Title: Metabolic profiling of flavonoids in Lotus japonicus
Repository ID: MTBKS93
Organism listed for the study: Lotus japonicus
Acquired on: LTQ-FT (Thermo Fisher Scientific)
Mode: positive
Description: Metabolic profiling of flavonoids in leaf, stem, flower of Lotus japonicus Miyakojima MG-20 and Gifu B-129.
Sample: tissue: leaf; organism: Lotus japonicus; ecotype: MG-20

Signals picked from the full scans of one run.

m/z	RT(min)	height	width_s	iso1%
667.725	5.75	3.0e4	4	-
620.753	5.75	2.7e4	4	-
331.876	5.75	2.6e4	5	-
669.722	5.75	2.3e4	4	-
378.807	5.75	2.0e4	7	-
714.656	5.75	1.6e4	6	-
712.747	5.76	9.9e4	4	-
630.783	5.76	8.8e4	4	-
546.820	5.76	7.4e4	4	-
462.858	5.76	6.2e4	4	-
798.708	5.76	4.2e4	4	-
293.919	5.76	2.9e4	5	-
618.755	5.76	2.6e4	5	-
702.717	5.76	1.9e4	5	-
378.896	5.78	6.4e4	5	-
294.933	5.78	5.8e4	4	-
548.907	5.78	4.7e4	3	-
632.958	5.79	9.6e4	4	-
464.944	5.79	4.1e4	4	-
417.925	5.79	2.1e4	4	-
719.007	5.81	9.4e4	4	-
379.968	5.81	6.8e4	6	-
550.993	5.81	6.1e4	4	-
549.979	5.81	4.8e4	4	-
342.012	5.81	4.3e4	5	-
721.005	5.81	3.3e4	5	-
363.010	5.81	2.1e4	4	-
533.021	5.81	2.0e4	3	-
626.980	5.82	4.0e4	4	-
325.054	5.82	2.6e4	4	-
759.035	5.82	2.3e4	4	-
664.936	5.82	2.3e4	4	-
512.023	5.82	2.3e4	4	-
429.243	5.82	1.6e4	6	-
303.072	5.84	6.7e4	6	-
456.969	5.84	5.2e4	5	-
589.023	5.84	4.5e4	5	-
435.117	5.84	4.2e4	5	-
354.084	5.84	3.7e4	5	-
271.189	5.84	2.5e4	5	-
521.338	5.84	2.1e4	7	-
419.012	5.85	1.0e5	6	-
1139.663	5.85	6.5e4	9	70
551.067	5.85	4.1e4	6	-
645.156	5.85	3.1e4	6	-
286.958	5.85	3.1e4	7	-
295.268	5.87	5.1e4	4	-
534.953	5.87	4.0e4	6	-
252.218	5.89	7.8e4	4	-
513.102	5.89	5.9e4	6	-
296.067	5.89	1.8e4	4	-
432.069	5.89	1.5e4	6	-
381.261	5.90	5.9e4	8	20
266.234	5.90	4.1e4	6	-
723.141	5.90	3.7e4	6	-
279.131	5.90	1.8e4	7	-
629.051	5.90	1.8e4	6	-
339.214	5.90	1.6e4	7	-
381.047	5.90	1.6e4	7	-
496.997	5.92	5.7e4	10	-
277.141	5.92	3.7e4	9	-
591.086	5.92	3.6e4	8	20
271.189	5.92	3.2e4	11	-
324.276	5.92	2.2e4	7	-
296.208	5.93	4.8e4	3	-
296.067	5.93	2.3e4	4	-
395.277	5.93	1.9e4	7	-
506.106	5.93	1.7e4	6	-
382.245	5.95	2.9e4	8	-
279.156	5.95	2.4e4	8	-
459.032	5.96	4.7e4	8	-
266.234	5.98	5.7e4	6	15
810.421	5.98	5.0e4	11	91
445.052	5.98	2.4e4	7	-
279.049	5.98	1.8e4	6	-
609.284	6.00	8.8e4	12	35
380.034	6.00	7.1e4	12	16
296.208	6.00	6.1e4	7	15
250.210	6.00	2.4e4	11	-
344.120	6.00	2.3e4	4	-
309.117	6.00	2.1e4	5	-
368.266	6.01	5.3e4	6	15
330.141	6.01	3.9e4	4	-
300.130	6.01	2.3e4	4	-
326.219	6.01	1.7e4	6	-
469.356	6.03	7.3e4	8	30
814.993	6.03	3.4e4	4	-
816.990	6.03	3.1e4	4	31
610.215	6.03	2.8e4	11	26
250.210	6.05	4.9e4	15	-
270.203	6.10	1.7e4	6	-
490.179	6.16	7.7e4	8	17
396.261	6.17	8.9e4	6	19
295.115	6.17	4.4e4	6	-
354.214	6.17	2.8e4	8	15
564.216	6.19	4.8e4	6	22
504.195	6.19	2.8e4	8	17
557.039	6.24	1.9e4	4	-
352.271	6.26	5.3e4	5	19
497.114	6.28	3.9e4	9	20
